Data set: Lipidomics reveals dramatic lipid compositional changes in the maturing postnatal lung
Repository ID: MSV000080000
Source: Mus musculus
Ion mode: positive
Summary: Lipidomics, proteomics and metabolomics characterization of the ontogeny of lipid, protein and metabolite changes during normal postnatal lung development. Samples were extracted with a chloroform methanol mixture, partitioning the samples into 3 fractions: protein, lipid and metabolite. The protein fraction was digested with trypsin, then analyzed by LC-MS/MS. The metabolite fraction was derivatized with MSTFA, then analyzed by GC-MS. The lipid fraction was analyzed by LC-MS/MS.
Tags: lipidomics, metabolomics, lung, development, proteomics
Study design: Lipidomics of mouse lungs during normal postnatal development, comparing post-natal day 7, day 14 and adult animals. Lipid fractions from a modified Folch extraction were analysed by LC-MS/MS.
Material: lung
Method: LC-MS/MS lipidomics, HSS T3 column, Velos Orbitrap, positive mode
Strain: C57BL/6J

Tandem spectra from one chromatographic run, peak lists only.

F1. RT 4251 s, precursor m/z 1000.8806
599.5436	32
653.5755	56
655.6603	56
699.6425	43
753.7961	31
905.8463	30
923.8230	34
982.9346	85
983.7753	100
985.0448	35

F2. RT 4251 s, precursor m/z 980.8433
631.6000	6
632.5734	10
633.5784	9
654.5680	5
655.5900	7
657.6996	6
678.5574	10
679.5682	14
707.5969	7
963.8268	100

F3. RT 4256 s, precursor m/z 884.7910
535.4836	10
537.5457	11
538.5378	37
539.5398	28
561.5506	10
611.4997	12
625.6104	7
626.5436	10
627.5746	17
867.7931	100

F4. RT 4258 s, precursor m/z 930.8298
603.5565	15
604.5565	14
605.5693	15
629.5543	15
630.5920	30
631.5580	37
632.5583	13
633.5939	14
657.5908	15
913.8077	100

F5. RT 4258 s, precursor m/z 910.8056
563.6376	21
564.5865	59
565.5696	51
625.6161	11
626.5532	11
627.5449	8
652.6295	13
653.6223	16
892.8773	11
893.8157	100

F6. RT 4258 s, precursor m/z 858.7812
93.0531	7
129.8770	7
165.0897	42
166.0922	8
178.1199	7
179.1050	14
184.0716	100
237.0953	8
388.3421	7
442.3709	12

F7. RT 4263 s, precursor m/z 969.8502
619.8358	11
620.8209	10
653.5308	9
654.5709	14
667.5759	8
668.5741	8
670.6689	8
696.6486	8
951.7529	18
952.8120	100

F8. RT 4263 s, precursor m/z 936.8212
147.1169	44
184.0736	48
285.2564	46
298.0105	46
313.2499	100
314.2507	58
385.3106	46
405.3219	43
631.3870	42
855.7526	45

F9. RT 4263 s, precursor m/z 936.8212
587.5305	10
589.6319	13
590.5718	29
591.5647	29
651.5594	9
652.5977	13
653.5986	8
679.6462	12
918.7417	13
919.7827	100

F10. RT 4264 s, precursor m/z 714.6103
283.1927	3
369.3372	100
409.1874	2
440.5244	3
602.5520	3
632.5024	2
661.7627	2
678.6271	2
696.5045	20
697.6560	29

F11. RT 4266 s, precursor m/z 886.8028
289.1562	12
579.5182	15
580.5159	22
601.5046	58
602.5275	100
604.5314	13
629.5590	23
630.5411	59
868.7407	87
869.7665	66

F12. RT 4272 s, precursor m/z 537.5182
141.1036	18
225.1961	28
239.1754	20
263.3200	27
281.3152	100
297.3316	44
519.4041	25
520.1931	29
521.1676	18
537.5252	36

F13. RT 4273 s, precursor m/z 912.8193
315.2355	21
564.5443	19
565.5308	18
579.5790	14
580.5583	18
627.5308	15
628.5875	31
656.6525	24
894.8638	33
895.8232	100

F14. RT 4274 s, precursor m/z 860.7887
537.5348	15
538.5031	42
539.5406	34
561.5775	11
563.5635	10
587.5778	18
602.5201	7
603.5510	9
604.5757	7
843.7738	100

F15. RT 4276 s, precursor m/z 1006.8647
657.6083	7
659.6013	9
660.6229	24
661.6183	24
681.5798	9
707.6212	19
709.5968	7
733.6152	7
971.8444	6
989.8226	100

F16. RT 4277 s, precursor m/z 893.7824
313.2505	16
563.5535	100
577.5469	14
578.5579	16
594.6527	15
611.5955	56
637.5800	20
651.5801	32
653.5234	17
875.8718	18

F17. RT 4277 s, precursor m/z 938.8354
315.2659	45
605.5809	41
606.5809	39
653.5987	100
654.5540	83
655.5459	37
656.5443	39
919.8354	37
920.7971	65
921.7959	38

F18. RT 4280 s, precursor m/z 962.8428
613.7015	9
615.7631	17
617.7042	18
633.7371	7
663.6874	6
677.6605	11
678.5967	6
927.8163	8
944.8772	7
945.9388	100

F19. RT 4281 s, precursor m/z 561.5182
149.0977	29
155.1446	25
163.1401	24
225.2433	28
245.2251	25
263.2173	55
281.2395	100
305.2674	89
319.3117	45
321.2708	37

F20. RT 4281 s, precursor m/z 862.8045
562.5636	13
563.5161	29
564.5240	26
565.5510	35
577.4666	13
588.5828	18
589.5297	45
606.5432	15
844.7156	11
845.8138	100

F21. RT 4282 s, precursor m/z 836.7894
183.9825	29
537.5090	63
538.5567	100
539.4489	57
551.6343	36
562.6016	72
563.6100	94
577.5242	19
818.7366	33
819.7910	87

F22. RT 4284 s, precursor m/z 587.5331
135.1184	20
163.1009	22
177.1433	18
289.2891	59
305.3047	36
307.2344	100
321.3274	16
529.4883	47
531.6421	16
569.6102	39

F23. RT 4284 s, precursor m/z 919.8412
563.5175	100
589.5322	63
603.6068	45
604.5692	63
618.5587	36
620.5641	32
637.5556	64
677.5179	41
901.8073	39
902.8340	53

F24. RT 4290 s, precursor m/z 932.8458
604.6174	29
605.6293	35
606.6462	21
630.6215	24
631.6153	48
632.6204	64
633.6058	81
658.6605	42
659.6090	54
915.8820	100

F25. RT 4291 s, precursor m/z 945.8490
617.7689	23
624.5027	22
629.5209	18
643.8675	18
644.6755	18
672.6208	20
675.6508	19
703.6875	23
927.8765	56
928.8464	100

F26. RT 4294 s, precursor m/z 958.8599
605.5725	12
631.5546	11
657.5769	11
658.5939	31
659.5669	39
660.5676	11
661.5953	11
684.6204	11
685.6143	17
941.8544	100

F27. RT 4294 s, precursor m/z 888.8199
589.5950	14
603.5237	55
604.5485	100
605.5760	44
606.5598	89
615.5682	12
631.5762	17
632.5732	31
870.8063	38
871.8306	82

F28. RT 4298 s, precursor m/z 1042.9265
633.8130	19
662.6182	19
681.1437	20
712.7211	20
721.8489	27
739.6868	24
983.0591	26
1008.8723	26
1024.9154	100
1025.9647	88

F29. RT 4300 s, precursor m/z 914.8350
564.5300	15
565.5731	17
602.5452	14
629.5349	43
630.5551	65
632.5979	13
657.5831	29
658.5848	57
896.8135	38
897.8241	100

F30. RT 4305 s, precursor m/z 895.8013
315.2253	17
537.5148	28
563.5429	100
565.5591	13
579.5150	8
613.5662	42
639.6171	43
653.5709	39
655.6041	29
877.8230	19

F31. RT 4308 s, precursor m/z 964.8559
589.6586	8
615.6476	5
617.6046	8
618.6534	10
619.6976	8
641.6359	4
665.6543	6
679.6272	8
946.9218	11
947.8674	100

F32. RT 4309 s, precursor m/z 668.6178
189.1566	2
196.1900	2
357.2299	2
369.3494	32
370.3011	100
371.3633	66
521.8003	2
608.3005	2
650.5784	12
651.5054	10

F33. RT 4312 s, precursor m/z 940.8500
564.5188	6
591.5641	8
592.5742	12
593.5788	12
641.6019	6
655.5602	8
656.5688	13
683.5705	5
922.9786	14
923.8297	100

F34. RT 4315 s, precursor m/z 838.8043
184.0756	36
538.4561	26
539.4878	21
563.4999	21
564.6781	51
565.6207	43
653.9023	20
779.5752	19
820.6237	21
821.7676	100

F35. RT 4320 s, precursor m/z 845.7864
184.0196	11
321.2898	5
537.6144	4
563.5627	74
571.6382	3
577.5386	19
589.5223	100
590.3132	4
603.5562	7
827.8909	6

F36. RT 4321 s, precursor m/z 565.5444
169.1912	30
183.2325	29
253.2792	34
281.3213	100
290.1841	33
307.3003	33
308.2397	59
309.2899	80
325.3283	36
547.3754	32

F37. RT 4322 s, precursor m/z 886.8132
537.6216	6
565.5554	100
566.4733	7
585.5624	8
601.6749	6
613.6675	16
627.6158	5
629.6636	34
868.9706	7
869.8864	86

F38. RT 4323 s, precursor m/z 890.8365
563.5910	12
565.6556	17
589.5013	15
590.5817	23
591.5507	56
593.6113	15
603.5226	14
616.6390	14
617.5552	37
873.8260	100

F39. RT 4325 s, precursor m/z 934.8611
578.5552	43
606.5927	58
607.5829	64
632.6279	58
633.6107	90
634.6042	92
635.5989	100
660.6392	63
661.6122	86
917.8304	60

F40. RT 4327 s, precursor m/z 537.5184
141.1279	13
155.1868	13
225.2130	40
263.2061	35
281.1799	74
282.0882	12
297.3211	31
504.1159	15
519.9782	100
521.1052	32

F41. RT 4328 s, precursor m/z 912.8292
240.2452	7
565.4957	31
591.6514	14
627.5361	33
628.5289	13
629.5386	10
655.5808	100
656.5471	7
895.8890	60
912.8324	36

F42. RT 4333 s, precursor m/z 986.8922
602.5560	13
603.5630	14
604.5739	16
605.5470	11
685.6541	17
686.6593	32
687.6553	41
688.6676	12
689.6587	15
969.8884	100

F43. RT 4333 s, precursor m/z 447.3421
85.0972	16
99.0808	15
141.0746	66
148.9736	4
289.0674	100
307.1168	30
431.0817	6

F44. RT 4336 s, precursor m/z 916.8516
538.5964	6
539.6131	5
566.5511	8
567.6080	5
577.6288	8
617.6677	10
642.6495	5
643.6140	11
899.0322	5
899.8846	100

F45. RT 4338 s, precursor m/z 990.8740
645.6742	83
706.7821	8
707.6282	8
708.6843	12
717.5773	7
733.7095	8
734.5770	9
973.2787	14
974.0082	65
990.8785	100

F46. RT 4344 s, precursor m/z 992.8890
617.6348	5
643.6833	8
645.5946	12
646.5955	13
647.6279	12
693.6177	7
695.7168	4
719.5905	3
975.0024	8
975.8783	100

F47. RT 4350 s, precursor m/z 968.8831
315.3212	10
623.4855	46
636.7542	10
647.6186	10
683.6812	11
684.5807	21
695.6482	11
712.7123	15
950.8639	39
951.8978	100

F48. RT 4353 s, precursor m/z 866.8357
564.5955	26
565.5688	24
566.6971	43
567.6149	28
579.6047	27
592.6226	54
593.6130	100
610.7123	26
807.7185	21
849.8712	60

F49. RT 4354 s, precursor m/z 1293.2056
433.1089	23
842.7334	22
986.9347	32
1041.7109	62
1206.3787	42
1233.5835	34
1247.4607	34
1257.2678	54
1275.2052	100
1276.3660	26

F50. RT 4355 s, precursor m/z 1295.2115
713.6072	30
869.8501	37
1040.8701	38
1041.8059	28
1042.8481	100
1044.5129	45
1046.9989	43
1100.6562	28
1108.9927	42
1278.4514	77

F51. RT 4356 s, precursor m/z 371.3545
148.0805	63
162.1863	77
235.2811	71
244.2192	100
245.1985	90
258.2056	65
259.2204	83
288.2399	67
289.2706	82
329.0016	100

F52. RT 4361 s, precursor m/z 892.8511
567.6771	21
577.6031	36
591.5820	64
592.5973	44
593.6199	82
605.7055	37
618.5988	34
619.5922	100
874.8130	31
875.8196	87

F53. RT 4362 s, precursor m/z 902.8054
575.5464	6
577.5538	16
579.5638	9
601.5803	51
602.5692	7
603.5770	100
605.5731	36
629.5547	43
867.8662	10
885.8127	73

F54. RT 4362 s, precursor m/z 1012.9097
603.5984	14
629.5924	23
631.5624	16
685.6610	18
690.7185	18
691.7051	22
711.6562	14
713.6726	50
739.6987	14
995.9504	100

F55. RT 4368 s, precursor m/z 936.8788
578.5795	51
579.5560	47
607.6012	49
634.6361	58
635.6210	91
636.6420	76
637.6196	88
662.6532	75
663.6492	100
919.8696	56

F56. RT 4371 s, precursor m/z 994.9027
645.6996	21
647.7128	6
648.7490	18
649.7201	21
663.8018	5
695.6251	8
721.7582	7
738.6979	5
976.8910	16
977.9102	100

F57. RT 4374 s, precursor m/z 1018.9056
311.1902	5
653.7392	5
673.6409	100
719.7026	10
733.7297	5
736.5603	4
877.9033	5
984.0433	4
1000.9596	11
1001.8759	68

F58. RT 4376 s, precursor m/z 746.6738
184.0346	22
369.2720	100
605.4896	36
606.2361	2
703.5880	3
728.6053	22
729.6414	26

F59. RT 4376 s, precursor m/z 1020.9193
653.7440	4
671.7246	20
673.6921	14
674.7051	12
675.6837	10
721.7103	10
735.6958	3
986.2318	3
1003.0157	10
1003.9026	100

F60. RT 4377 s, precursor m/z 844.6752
184.0215	100
185.0159	5
523.4669	10
547.5457	5
571.5822	4
573.4032	2
599.5256	7
627.6094	2
826.6630	15
827.7258	21

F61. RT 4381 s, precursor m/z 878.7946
551.5680	6
576.5280	4
577.5627	86
578.5218	22
579.5414	77
580.5203	5
581.5272	6
604.5854	18
605.5484	100
861.7949	14

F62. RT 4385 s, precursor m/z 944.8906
599.6170	47
623.5862	31
625.4901	14
629.6654	10
643.7192	17
645.5948	26
671.6122	20
909.8386	18
926.9324	37
927.8113	100

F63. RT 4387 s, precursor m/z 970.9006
603.5912	8
623.5854	19
625.5413	91
649.5311	19
669.5339	7
671.6239	19
697.6295	20
714.6604	8
952.8737	18
953.7915	100

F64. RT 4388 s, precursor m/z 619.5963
137.1633	9
247.2682	9
281.2861	15
297.2511	10
307.2748	14
345.3223	43
363.3194	100
373.4553	11
391.4258	34
601.5977	40

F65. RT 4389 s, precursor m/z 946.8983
599.5029	11
601.5094	100
623.5626	8
625.4974	33
627.6183	9
647.4227	13
649.5568	16
673.6577	21
928.8134	8
929.7904	74

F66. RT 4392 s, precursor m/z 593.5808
183.2082	34
197.2314	41
253.2567	49
281.2626	69
291.3479	43
309.3590	67
325.3619	37
337.4129	92
575.4537	100
576.3824	34

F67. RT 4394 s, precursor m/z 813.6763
183.9827	100
184.8239	4
795.0187	3
795.6821	27
796.6863	2

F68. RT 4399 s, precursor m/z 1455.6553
849.8970	100
1438.6836	85
1439.3254	23

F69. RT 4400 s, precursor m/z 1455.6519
846.6274	58
1218.0831	17
1365.4332	35
1383.7612	64
1437.1675	45
1438.0189	100

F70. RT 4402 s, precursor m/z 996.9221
100.0477	27
184.0715	100
585.2777	26
743.2238	24
745.0134	27
745.5028	77
756.4235	24
919.7995	26
931.7167	29
932.9099	24

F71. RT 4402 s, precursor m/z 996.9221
627.5805	6
647.6858	20
649.6490	15
651.6419	54
697.5630	7
723.7555	14
745.4680	14
962.0408	7
978.9388	23
980.0049	100

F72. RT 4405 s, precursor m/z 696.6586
336.2442	5
369.4158	100
423.4902	3
474.7708	3
597.6240	3
636.6326	7
661.7688	3
678.6419	19
679.5415	28
680.5330	4

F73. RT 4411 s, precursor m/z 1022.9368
647.6362	4
673.7583	10
675.7165	17
677.6428	5
723.8403	5
737.8358	6
738.7821	14
763.7324	4
1005.0153	26
1005.9803	100

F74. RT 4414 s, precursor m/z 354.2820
103.0753	100
175.0707	68
336.3074	8
337.2230	30

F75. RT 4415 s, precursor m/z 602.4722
156.1351	50
265.2336	15
266.1840	19
321.3606	12
528.5573	14
545.6682	17
566.4463	11
584.4883	100
585.4951	36
586.3830	12

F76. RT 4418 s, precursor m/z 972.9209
625.5930	38
626.5266	9
627.5308	88
629.6351	14
651.5018	45
671.5642	17
699.5675	34
937.8542	16
954.8268	22
955.8162	100

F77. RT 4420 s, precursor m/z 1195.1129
407.4003	10
489.6512	7
613.7177	10
681.7028	7
693.8568	10
713.7617	11
954.2162	7
1135.3654	13
1177.3170	57
1178.1169	100

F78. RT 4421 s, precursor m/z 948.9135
601.5483	25
602.5676	10
603.5458	100
625.4854	11
627.5880	29
649.6287	26
651.5827	17
675.4253	17
913.8208	10
931.7378	98

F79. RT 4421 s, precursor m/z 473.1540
103.0748	5
116.9672	23
195.0344	100
237.0810	30
305.0920	2
361.1530	9
417.2168	10

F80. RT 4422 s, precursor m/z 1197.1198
397.3689	8
744.7194	9
750.6379	9
876.3434	9
912.9890	11
1071.9479	8
1151.2479	8
1179.2513	41
1180.0742	100
1181.3186	8

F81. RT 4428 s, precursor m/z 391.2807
113.0833	33
148.9138	96
166.9511	19
233.1656	3
261.1223	17
279.0590	100
294.3290	3
331.1460	4
373.2368	11
374.2799	4

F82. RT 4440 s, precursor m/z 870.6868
184.0073	100
523.4851	10
549.5002	12
551.6122	12
575.5862	9
597.5495	21
614.6896	12
625.6544	9
852.8048	11
853.7769	61

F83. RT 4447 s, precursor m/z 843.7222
183.9669	100
184.8481	3
587.4572	2
825.6810	32
826.8387	5

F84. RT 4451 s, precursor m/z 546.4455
128.0985	5
156.1541	18
447.3118	100
486.2558	15
488.4428	10
489.3696	9
510.5674	11
511.4081	11
528.4271	62
529.3972	79

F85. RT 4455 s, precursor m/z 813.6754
184.0236	100
185.1071	3
672.5980	3
795.7002	23

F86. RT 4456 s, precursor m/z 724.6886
361.2393	30
364.2283	100
365.1674	3
706.5535	21
707.5444	4

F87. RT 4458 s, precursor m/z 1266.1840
409.3547	9
428.2750	8
503.5038	8
533.4088	11
888.5674	10
1081.3151	11
1093.0294	9
1234.0609	7
1248.3795	49
1249.1515	100

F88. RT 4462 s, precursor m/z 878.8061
551.5436	5
576.7073	6
577.5457	76
578.5658	21
579.5442	71
580.5810	5
581.6170	5
604.5721	15
605.5717	100
861.7810	14

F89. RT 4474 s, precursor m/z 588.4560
142.0953	54
156.1523	11
529.0496	13
530.4490	10
531.8156	11
532.5381	15
544.3998	8
570.4594	100
571.4865	37
579.4395	7

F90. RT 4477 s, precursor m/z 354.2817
103.0619	100
175.0775	63
336.3765	7
337.2305	30

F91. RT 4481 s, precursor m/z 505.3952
279.2025	9
309.1080	9
377.2881	8
417.1660	9
431.1526	10
445.3796	26
447.4660	9
487.3077	100
488.3071	64
489.2679	11

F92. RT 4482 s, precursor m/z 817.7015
183.9928	100
185.0072	10
186.0593	5
757.6873	3
798.7919	3
799.7643	29
800.7231	8

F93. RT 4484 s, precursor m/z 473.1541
103.0747	4
116.9672	29
134.9772	4
195.0345	100
237.0814	17
305.0943	3
361.1530	10
417.2155	8

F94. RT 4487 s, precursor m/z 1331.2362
463.4692	7
687.8160	6
713.8844	7
755.8406	6
1022.1810	6
1150.0671	7
1158.1492	7
1312.5814	16
1313.5160	20
1314.2679	100

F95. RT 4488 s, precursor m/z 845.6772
183.9647	100
185.0000	19
523.6150	3
524.5462	2
548.6270	4
599.6169	2
660.6744	2
786.6157	3
827.6672	19
828.7744	15

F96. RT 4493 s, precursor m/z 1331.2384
561.6263	4
615.8035	4
619.8388	4
620.5507	5
696.7451	5
751.1692	5
1160.0933	14
1300.6621	4
1315.2850	15
1316.3188	100

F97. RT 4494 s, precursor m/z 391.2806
113.0617	31
148.9507	100
166.9771	20
233.1196	2
260.9363	21
279.0982	88
331.2214	3
355.2671	2
373.3434	10

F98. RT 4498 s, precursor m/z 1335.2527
629.5475	11
744.8506	10
1126.1437	12
1236.5166	10
1273.4950	16
1300.3384	19
1305.8218	14
1316.5504	23
1317.4937	100
1318.4152	75

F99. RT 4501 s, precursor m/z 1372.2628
419.1508	20
760.7557	26
1115.7443	17
1285.1495	22
1321.1381	21
1328.7814	35
1339.2871	16
1354.6699	54
1355.5471	100
1356.3323	89

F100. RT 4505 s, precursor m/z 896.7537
184.0099	15
311.2313	7
551.5072	100
575.5062	26
577.5680	6
597.5363	6
599.5635	15
623.4973	36
878.8446	6
879.7959	65
